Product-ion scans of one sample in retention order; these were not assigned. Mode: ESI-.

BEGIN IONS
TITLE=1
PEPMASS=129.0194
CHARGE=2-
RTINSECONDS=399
53.9191 3
85.0293 100
91.6334 3
109.6582 3
111.0451 3
112.6872 3
129.0196 17
141.2255 3
145.6209 3
149.1025 3
END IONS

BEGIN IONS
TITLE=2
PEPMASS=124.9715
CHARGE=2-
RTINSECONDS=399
61.9879 2
79.9570 3
81.9529 59
94.9808 4
96.9766 41
96.9849 6
96.9930 21
114.0435 2
120.7831 2
124.9716 100
END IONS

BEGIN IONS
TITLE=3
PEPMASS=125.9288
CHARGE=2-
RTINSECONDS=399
125.8999 100
125.9290 22
125.9756 1
END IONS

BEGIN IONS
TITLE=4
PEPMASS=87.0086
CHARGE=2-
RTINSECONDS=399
50.1387 37
59.5871 43
75.2872 43
87.0085 100
96.4801 42
101.3630 50
END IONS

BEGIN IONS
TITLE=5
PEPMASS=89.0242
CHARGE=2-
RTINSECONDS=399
60.6233 7
62.6003 7
62.6682 7
63.6474 8
85.0971 8
89.0243 100
93.4169 8
96.3148 8
101.5730 7
102.2850 8
END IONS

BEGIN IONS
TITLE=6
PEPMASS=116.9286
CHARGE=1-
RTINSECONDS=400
73.0291 1
99.9258 10
116.9286 100
END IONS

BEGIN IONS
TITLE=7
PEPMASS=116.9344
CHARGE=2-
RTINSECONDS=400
73.0292 3
99.9258 31
116.9344 100
END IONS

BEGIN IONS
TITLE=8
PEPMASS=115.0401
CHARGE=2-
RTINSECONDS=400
71.0135 15
71.0498 100
97.0296 15
97.9314 7
115.0401 73
END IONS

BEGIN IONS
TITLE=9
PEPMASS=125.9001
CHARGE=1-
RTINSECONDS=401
125.8999 100
125.9289 23
125.9749 1
END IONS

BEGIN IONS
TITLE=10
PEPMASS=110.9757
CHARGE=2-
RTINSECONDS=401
79.9571 8
80.9650 1
95.9346 1
95.9521 3
110.9758 100
115.4053 1
END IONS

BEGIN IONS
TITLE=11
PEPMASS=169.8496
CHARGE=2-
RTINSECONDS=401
78.9185 5
80.9166 12
84.6322 1
91.6323 1
107.5782 1
134.8654 4
146.7545 1
166.9286 1
169.8498 100
173.1751 1
END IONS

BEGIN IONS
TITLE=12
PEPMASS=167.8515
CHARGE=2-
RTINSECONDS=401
74.2150 1
78.9186 13
90.4953 1
100.2379 1
117.5587 1
132.8681 7
145.6647 1
164.6691 1
167.8517 100
177.4798 1
END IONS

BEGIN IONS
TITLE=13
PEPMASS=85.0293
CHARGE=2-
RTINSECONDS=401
52.6174 7
56.4137 8
67.7419 8
74.0096 7
75.2826 7
77.1345 9
85.0294 100
90.4362 8
91.6328 9
103.6403 7
END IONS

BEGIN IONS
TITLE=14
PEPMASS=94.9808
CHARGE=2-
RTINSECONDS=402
52.4665 1
61.6861 1
62.6244 1
69.0479 1
70.4702 1
76.9697 1
79.9571 29
91.6315 1
94.9808 100
112.3889 1
END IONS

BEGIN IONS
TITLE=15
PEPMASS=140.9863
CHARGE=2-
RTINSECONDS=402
59.0133 60
79.9570 2
94.9808 7
96.9601 21
107.7665 2
110.2907 2
122.9759 46
133.5403 1
133.8683 1
140.9865 100
END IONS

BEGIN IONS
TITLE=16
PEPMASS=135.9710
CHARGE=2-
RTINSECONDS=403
80.9649 6
105.9604 2
109.9420 8
135.9711 100
END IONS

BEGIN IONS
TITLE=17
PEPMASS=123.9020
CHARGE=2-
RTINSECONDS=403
79.9571 5
80.9565 1
94.9808 2
95.9802 2
95.9842 3
123.9021 100
END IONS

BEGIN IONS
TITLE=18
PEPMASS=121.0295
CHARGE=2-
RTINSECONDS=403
63.0785 1
74.5638 1
76.9699 5
81.7242 1
83.0892 1
91.6329 1
111.6805 1
121.0296 100
128.9690 1
134.1983 1
END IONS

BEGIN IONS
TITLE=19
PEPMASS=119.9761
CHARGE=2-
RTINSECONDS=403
53.4946 1
61.9879 34
70.6556 1
72.5292 1
74.5909 1
79.9571 47
80.4182 1
89.9652 1
103.6520 1
119.9762 100
END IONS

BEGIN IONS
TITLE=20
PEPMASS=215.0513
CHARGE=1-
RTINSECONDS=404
63.9563 1
65.9407 1
103.9272 1
108.0529 1
114.9364 2
118.0687 1
122.1301 1
175.0652 1
215.0515 100
END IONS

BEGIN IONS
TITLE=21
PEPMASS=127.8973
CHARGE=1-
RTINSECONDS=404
53.9347 2
77.9112 2
81.9523 2
127.8975 100
END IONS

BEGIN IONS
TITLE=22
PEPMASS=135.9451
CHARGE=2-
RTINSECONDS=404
80.9649 67
105.9606 27
109.9421 86
135.9452 100
END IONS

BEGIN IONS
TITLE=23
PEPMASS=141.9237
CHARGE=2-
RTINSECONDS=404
59.3421 3
81.7133 3
91.5390 3
99.9258 100
102.9986 3
106.2904 3
109.9340 79
111.8036 3
112.1215 4
141.9238 27
END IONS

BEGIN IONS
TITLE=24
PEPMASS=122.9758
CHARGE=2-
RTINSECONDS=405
59.0133 1
64.9698 2
79.9571 55
94.9808 48
122.9759 100
END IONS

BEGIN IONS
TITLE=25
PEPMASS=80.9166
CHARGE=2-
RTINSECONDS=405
80.9166 100
END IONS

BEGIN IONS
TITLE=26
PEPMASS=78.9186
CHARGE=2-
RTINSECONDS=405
78.9186 100
END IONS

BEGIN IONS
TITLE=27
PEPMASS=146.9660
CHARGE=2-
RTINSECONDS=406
61.9879 100
146.9665 3
END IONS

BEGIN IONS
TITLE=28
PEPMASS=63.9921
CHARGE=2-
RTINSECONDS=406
63.9620 1
63.9921 100
END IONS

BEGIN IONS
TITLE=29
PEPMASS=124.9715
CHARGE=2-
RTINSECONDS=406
66.9656 2
79.9571 3
81.9529 58
96.9767 51
96.9851 7
96.9931 21
117.3571 2
121.1837 1
124.9717 100
144.4428 1
END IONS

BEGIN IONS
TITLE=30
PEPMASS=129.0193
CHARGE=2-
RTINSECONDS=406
51.4169 2
54.5719 3
59.8918 2
65.1459 2
68.3267 3
85.0293 100
99.3143 3
109.7054 3
129.0194 12
131.4218 3
END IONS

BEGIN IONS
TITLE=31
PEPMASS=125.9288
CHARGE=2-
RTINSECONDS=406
56.9798 2
125.9289 100
END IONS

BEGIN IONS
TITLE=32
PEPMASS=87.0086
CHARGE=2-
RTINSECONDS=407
50.2572 18
50.6221 18
52.0480 18
57.2864 19
57.6647 23
60.6891 21
79.9244 21
80.6977 21
87.0087 100
103.8639 21
END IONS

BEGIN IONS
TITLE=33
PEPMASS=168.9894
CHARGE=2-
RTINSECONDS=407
80.9165 14
97.9444 6
99.7233 7
107.7223 7
107.7259 7
123.8709 7
125.0976 9
132.6608 7
168.9895 100
176.7310 9
END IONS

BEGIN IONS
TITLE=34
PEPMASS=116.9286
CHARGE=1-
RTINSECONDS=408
73.0292 1
99.9258 10
116.9287 100
END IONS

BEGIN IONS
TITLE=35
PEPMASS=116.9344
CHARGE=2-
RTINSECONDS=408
73.0292 3
99.9258 29
116.9344 100
END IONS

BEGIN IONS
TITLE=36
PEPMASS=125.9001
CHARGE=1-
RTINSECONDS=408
125.8999 100
125.9289 26
END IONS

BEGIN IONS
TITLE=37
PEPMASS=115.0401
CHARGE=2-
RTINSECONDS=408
71.0134 28
71.0498 100
89.2527 11
115.0401 60
END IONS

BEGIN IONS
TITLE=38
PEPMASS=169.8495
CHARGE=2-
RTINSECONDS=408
51.6284 1
73.3733 1
77.4453 1
78.9186 6
80.9166 10
94.3982 1
134.8658 1
169.8498 100
180.8992 1
181.1339 1
END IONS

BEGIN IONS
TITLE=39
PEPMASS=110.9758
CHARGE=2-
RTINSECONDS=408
59.8320 1
79.9571 9
80.9650 1
84.4267 1
85.9888 1
91.6333 1
95.9344 1
95.9523 2
110.9758 100
125.1481 1
END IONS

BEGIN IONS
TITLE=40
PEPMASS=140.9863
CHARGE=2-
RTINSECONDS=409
59.0133 40
68.9978 1
79.9572 3
94.9808 3
96.9601 18
100.3410 1
122.9759 39
140.9865 100
157.0150 1
158.2887 1
END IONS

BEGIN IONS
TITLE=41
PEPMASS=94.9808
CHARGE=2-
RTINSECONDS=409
58.5610 1
76.9697 1
79.9571 28
91.6336 1
94.9808 100
114.7763 1
END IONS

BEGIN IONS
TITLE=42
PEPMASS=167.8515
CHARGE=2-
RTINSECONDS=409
63.8458 1
76.5814 1
78.9186 17
86.0427 1
94.2732 1
129.3219 1
129.6764 1
132.8681 2
153.6015 1
167.8517 100
END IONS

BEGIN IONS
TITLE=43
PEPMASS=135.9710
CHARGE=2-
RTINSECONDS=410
79.9571 1
80.9649 7
105.9605 3
109.9420 9
135.9711 100
END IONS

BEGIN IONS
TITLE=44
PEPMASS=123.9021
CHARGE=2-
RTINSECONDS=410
79.9571 7
80.9565 2
94.9809 3
95.9803 3
95.9842 3
123.9022 100
END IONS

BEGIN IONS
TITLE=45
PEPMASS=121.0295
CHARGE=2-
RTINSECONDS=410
60.6091 1
64.1533 1
76.9699 2
77.4376 1
87.9272 1
88.8457 1
90.4777 1
99.8562 1
110.4206 1
121.0296 100
END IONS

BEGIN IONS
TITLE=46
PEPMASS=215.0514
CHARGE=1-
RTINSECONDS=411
75.8924 1
82.0294 1
111.0039 1
114.9363 4
115.9839 1
116.9347 1
185.1867 1
200.1127 1
215.0516 100
END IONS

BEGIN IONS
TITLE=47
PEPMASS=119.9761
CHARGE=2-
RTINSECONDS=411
61.9878 40
79.9571 36
91.4108 2
91.6335 1
95.6315 2
103.5448 2
119.9762 100
126.7932 2
127.0333 1
138.0956 2
END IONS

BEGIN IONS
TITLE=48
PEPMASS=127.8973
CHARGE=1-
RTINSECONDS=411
58.0236 1
60.0257 2
78.9161 2
127.8974 100
END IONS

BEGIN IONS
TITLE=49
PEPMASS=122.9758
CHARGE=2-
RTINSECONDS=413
64.9698 2
79.9571 57
94.9808 53
122.9758 100
END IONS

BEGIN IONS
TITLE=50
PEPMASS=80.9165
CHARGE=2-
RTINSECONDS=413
80.9166 100
END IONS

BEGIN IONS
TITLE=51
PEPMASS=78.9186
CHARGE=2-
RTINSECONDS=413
78.9186 100
END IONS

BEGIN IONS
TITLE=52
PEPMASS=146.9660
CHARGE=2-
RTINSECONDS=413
61.9879 100
END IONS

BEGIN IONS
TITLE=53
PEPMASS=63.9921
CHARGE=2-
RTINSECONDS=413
63.9621 1
63.9921 100
END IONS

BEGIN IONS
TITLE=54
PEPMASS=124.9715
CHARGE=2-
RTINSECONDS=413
66.9655 2
81.9529 52
81.9614 7
86.6174 2
91.6336 2
94.9809 2
96.9766 55
96.9851 8
96.9931 13
124.9716 100
END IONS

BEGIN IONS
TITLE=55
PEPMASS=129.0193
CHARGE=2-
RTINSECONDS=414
50.3785 3
59.0132 4
70.7791 3
83.8348 3
85.0293 100
101.0246 3
129.0195 14
132.4141 3
145.1882 3
145.7619 3
END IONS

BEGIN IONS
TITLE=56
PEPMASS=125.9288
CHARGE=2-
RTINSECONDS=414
124.0090 2
125.9290 100
END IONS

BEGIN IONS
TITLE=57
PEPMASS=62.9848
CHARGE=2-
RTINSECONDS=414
62.9849 100
62.9921 33
END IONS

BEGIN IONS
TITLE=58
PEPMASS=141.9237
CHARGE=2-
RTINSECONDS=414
53.8388 3
56.8197 2
71.7674 3
99.9258 100
108.8701 3
109.9339 62
112.8327 3
131.7835 3
134.3158 3
141.9239 23
END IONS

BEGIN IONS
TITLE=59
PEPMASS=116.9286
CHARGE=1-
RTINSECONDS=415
73.0291 1
99.9258 11
116.9286 100
END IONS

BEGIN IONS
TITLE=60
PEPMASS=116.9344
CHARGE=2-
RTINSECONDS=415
73.0291 2
99.9258 27
116.9344 100
END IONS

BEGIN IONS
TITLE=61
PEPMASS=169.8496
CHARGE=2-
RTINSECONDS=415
73.8553 1
78.9186 4
80.9166 12
110.1846 1
113.7587 1
132.1304 1
134.8651 1
167.7880 1
169.8498 100
176.1123 1
END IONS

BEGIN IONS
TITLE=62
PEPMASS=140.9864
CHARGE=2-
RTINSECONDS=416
59.0133 24
68.9978 1
69.0341 1
79.9570 1
94.9808 5
96.9601 22
108.2863 1
122.9759 27
124.0363 1
140.9865 100
END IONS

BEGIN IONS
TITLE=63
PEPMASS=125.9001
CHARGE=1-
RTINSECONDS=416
125.8999 100
125.9289 28
125.9750 1
END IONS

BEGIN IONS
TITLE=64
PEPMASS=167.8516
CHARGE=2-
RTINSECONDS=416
56.8986 1
78.9185 18
91.6325 1
95.7760 1
132.8679 1
149.0412 1
161.5972 1
167.8517 100
173.0407 1
175.4858 1
END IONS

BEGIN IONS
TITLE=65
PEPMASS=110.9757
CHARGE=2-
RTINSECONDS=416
79.9571 8
80.9649 1
95.9345 1
95.9523 1
110.9758 100
117.9323 1
121.7290 1
END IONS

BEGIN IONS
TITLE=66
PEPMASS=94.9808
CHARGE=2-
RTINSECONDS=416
61.1972 1
72.6887 1
76.0158 1
79.9571 26
81.9258 1
85.5793 1
93.3087 1
94.9808 100
106.7026 1
114.4144 1
END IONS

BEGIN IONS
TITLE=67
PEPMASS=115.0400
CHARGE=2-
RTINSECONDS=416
71.0134 22
71.0499 100
97.0295 12
97.9314 19
115.0401 62
END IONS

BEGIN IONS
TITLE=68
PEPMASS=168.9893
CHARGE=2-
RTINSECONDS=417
74.3955 9
75.0731 9
78.9186 9
80.9166 55
119.0969 9
125.0974 14
134.8655 10
148.0954 10
168.9896 100
189.2088 10
END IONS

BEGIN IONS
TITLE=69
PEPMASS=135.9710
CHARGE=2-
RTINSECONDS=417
80.9650 7
105.9605 3
109.9421 9
135.9711 100
END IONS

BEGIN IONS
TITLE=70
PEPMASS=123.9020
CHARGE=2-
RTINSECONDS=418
79.9571 11
80.9565 4
94.9808 4
95.9803 2
95.9842 3
123.9021 100
END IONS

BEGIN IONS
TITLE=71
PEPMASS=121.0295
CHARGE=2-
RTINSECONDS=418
53.2394 1
53.9445 1
65.4926 1
84.4475 1
85.4601 1
95.1205 1
100.0372 1
105.4820 1
108.9515 1
121.0296 100
END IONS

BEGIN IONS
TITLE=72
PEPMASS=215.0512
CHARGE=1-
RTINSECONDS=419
50.8971 1
54.0244 1
72.9208 1
78.1140 1
114.9364 2
125.8597 1
163.0628 1
163.9413 1
194.9411 1
215.0516 100
END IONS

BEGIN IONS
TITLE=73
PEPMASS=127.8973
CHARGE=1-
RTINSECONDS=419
60.9519 1
127.8975 100
END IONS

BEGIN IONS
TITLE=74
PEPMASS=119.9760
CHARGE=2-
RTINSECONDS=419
59.9994 2
61.9878 41
73.7749 2
79.9571 51
89.9654 2
115.9771 2
118.4483 2
119.9761 100
135.9302 2
139.8295 2
END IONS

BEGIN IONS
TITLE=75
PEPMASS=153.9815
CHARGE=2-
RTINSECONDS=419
66.0344 8
79.9571 2
80.9650 100
110.0247 7
116.9347 3
153.9819 19
END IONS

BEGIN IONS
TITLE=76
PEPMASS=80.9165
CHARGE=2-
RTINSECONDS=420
80.9166 100
END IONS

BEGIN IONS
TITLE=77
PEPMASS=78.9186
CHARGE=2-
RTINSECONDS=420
78.9186 100
END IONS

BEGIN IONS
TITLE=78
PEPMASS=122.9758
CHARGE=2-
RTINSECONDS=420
64.9698 2
79.9571 53
94.9808 49
122.9758 100
END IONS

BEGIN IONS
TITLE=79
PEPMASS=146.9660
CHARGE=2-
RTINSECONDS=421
61.9879 100
146.9661 2
END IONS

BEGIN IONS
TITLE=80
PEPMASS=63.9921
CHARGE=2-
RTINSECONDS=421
63.9620 1
63.9921 100
END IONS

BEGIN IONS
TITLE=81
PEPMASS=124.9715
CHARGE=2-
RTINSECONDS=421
79.9571 4
81.9529 54
81.9613 8
91.6330 2
94.9808 2
96.9766 47
96.9851 6
96.9931 12
124.9717 100
144.3321 1
END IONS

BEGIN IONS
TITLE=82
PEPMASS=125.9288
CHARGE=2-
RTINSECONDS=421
77.0495 2
108.2390 2
125.9290 100
138.0678 2
END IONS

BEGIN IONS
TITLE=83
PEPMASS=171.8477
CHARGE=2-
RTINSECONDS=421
79.0879 1
80.9166 21
85.7691 1
87.8497 1
90.8592 1
99.7449 1
136.8630 1
167.6650 1
171.8479 100
178.8914 1
END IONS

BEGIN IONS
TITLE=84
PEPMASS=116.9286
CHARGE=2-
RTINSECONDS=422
73.0291 1
99.9258 10
116.9286 100
END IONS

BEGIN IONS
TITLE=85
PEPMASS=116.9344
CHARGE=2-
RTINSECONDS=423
73.0292 2
99.9258 27
116.9345 100
END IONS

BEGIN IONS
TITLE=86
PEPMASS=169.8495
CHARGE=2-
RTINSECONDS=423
78.9186 5
80.9166 12
169.8498 100
END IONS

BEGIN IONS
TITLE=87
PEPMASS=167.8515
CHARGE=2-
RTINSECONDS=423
56.8395 1
56.8408 1
78.9186 20
91.6624 1
116.0397 1
126.2101 1
167.8517 100
175.8988 1
182.8408 1
END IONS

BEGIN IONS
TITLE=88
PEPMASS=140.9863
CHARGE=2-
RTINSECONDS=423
59.0133 18
68.9978 1
71.6763 1
79.9570 2
94.9808 2
96.9601 19
122.0424 1
122.9759 34
140.9865 100
156.9628 1
END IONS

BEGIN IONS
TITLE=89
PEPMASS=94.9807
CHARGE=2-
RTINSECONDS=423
55.2960 1
64.7717 1
68.3313 1
74.3089 1
79.9571 34
83.0145 1
83.1854 1
87.3214 1
94.9808 100
106.5836 1
END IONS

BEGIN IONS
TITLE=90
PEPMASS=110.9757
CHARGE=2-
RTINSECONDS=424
68.4085 1
72.6217 1
79.9571 9
80.9649 3
89.7822 1
95.9345 1
95.9523 3
98.2328 1
104.5907 1
110.9758 100
END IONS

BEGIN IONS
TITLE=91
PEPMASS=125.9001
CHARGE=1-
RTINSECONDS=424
56.9798 1
125.8999 100
END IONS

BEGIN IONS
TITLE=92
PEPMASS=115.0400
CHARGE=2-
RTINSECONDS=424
71.0135 32
71.0498 100
89.2510 21
97.9314 23
115.0402 52
END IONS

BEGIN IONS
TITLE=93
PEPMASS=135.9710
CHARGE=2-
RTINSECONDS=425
79.9570 1
80.9650 7
105.9605 2
109.9421 8
135.9711 100
END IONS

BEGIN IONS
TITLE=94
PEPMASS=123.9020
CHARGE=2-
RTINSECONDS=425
79.5337 1
79.9571 10
80.9565 3
80.9612 1
91.6339 1
94.9809 5
95.9803 3
95.9842 5
123.9021 100
END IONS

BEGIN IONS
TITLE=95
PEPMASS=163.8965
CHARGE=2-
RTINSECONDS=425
61.9879 41
78.9186 100
163.8967 25
END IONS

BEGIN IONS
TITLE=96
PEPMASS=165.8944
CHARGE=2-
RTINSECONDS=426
61.9879 41
79.9572 10
80.9166 100
106.9811 4
165.8945 27
END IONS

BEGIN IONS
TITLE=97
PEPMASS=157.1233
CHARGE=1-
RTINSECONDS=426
64.9906 2
157.1235 100
END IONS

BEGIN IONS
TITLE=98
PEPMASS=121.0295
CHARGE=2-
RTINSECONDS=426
55.0893 1
60.2402 1
64.5874 1
91.6332 3
91.8573 1
105.6398 2
107.6645 1
114.8100 1
121.0296 100
139.4515 1
END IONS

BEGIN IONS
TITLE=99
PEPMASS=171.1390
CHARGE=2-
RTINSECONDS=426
77.2375 2
80.9166 43
96.9600 5
100.6304 2
158.0587 3
158.5797 3
159.3959 3
171.1392 100
175.9155 3
189.6676 2
END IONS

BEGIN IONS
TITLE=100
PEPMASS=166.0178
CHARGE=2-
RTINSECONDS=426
61.9878 43
79.9571 7
80.9166 100
106.9809 6
166.0183 89
END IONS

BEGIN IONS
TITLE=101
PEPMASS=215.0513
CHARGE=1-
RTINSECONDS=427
69.9561 2
73.9926 2
163.1736 2
213.2556 2
215.0516 100
END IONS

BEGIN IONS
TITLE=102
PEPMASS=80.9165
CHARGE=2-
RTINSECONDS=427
80.9166 100
END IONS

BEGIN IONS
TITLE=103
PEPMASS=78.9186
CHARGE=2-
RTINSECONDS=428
78.9186 100
END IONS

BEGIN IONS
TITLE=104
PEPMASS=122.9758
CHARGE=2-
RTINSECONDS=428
64.9698 2
79.9571 55
94.9808 51
122.9759 100
END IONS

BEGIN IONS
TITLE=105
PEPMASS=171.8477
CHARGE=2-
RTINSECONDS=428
60.6859 1
73.2566 1
80.7431 1
80.9166 20
87.8434 1
91.1414 1
97.3888 1
110.3864 1
162.7306 1
171.8479 100
END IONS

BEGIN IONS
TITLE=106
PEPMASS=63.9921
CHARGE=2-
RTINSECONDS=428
63.9921 100
END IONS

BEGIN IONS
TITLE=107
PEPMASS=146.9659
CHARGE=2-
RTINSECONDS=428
61.9879 100
END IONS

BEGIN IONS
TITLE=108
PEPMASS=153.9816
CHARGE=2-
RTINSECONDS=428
79.9571 7
80.9650 100
153.9818 23
END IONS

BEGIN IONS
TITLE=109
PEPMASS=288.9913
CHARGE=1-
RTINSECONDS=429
152.0000 2
204.9894 36
218.9863 100
222.2271 2
224.9959 15
288.9914 3
END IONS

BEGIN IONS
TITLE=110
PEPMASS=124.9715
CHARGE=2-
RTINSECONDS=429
66.9655 2
79.9570 2
81.9529 47
81.9613 7
94.9809 2
96.9766 42
96.9850 7
96.9932 9
124.9716 100
133.3882 1
END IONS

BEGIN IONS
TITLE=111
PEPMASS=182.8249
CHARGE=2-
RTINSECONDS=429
78.9186 40
80.9166 39
94.1928 1
116.3359 1
124.8019 1
126.4414 1
141.6081 1
150.3415 1
164.1097 1
182.8251 100
END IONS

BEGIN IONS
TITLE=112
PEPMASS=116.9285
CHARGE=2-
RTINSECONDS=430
73.0292 1
99.9258 11
116.9287 100
END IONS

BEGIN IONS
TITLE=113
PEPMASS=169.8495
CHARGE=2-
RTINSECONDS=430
78.9186 6
80.9166 13
169.8498 100
END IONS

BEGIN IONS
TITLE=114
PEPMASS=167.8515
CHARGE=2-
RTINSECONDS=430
78.9186 18
167.8517 100
END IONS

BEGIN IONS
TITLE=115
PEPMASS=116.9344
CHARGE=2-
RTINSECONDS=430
73.0291 1
99.9258 21
116.9344 100
END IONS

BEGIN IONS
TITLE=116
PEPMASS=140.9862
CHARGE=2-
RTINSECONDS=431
59.0132 7
68.9978 2
79.9571 2
91.0999 1
94.9809 6
96.9601 17
115.5353 1
122.9758 39
129.2608 1
140.9865 100
END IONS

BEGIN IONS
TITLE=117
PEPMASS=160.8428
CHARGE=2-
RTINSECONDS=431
78.9186 100
79.9571 3
80.9166 90
160.8432 48
END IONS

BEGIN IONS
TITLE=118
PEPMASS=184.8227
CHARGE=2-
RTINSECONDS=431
80.9166 89
96.9601 18
184.8230 100
END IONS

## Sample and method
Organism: Mus musculus
Instrument: Thermo Exactive Plus Orbitrap
Study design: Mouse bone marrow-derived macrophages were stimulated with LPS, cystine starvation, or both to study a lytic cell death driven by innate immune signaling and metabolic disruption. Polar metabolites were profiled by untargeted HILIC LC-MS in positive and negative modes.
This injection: material: bone marrow-derived macrophages; time: 9 h; genotype: wild type; treatment: cystine starvation; method: HILIC, negative mode
Data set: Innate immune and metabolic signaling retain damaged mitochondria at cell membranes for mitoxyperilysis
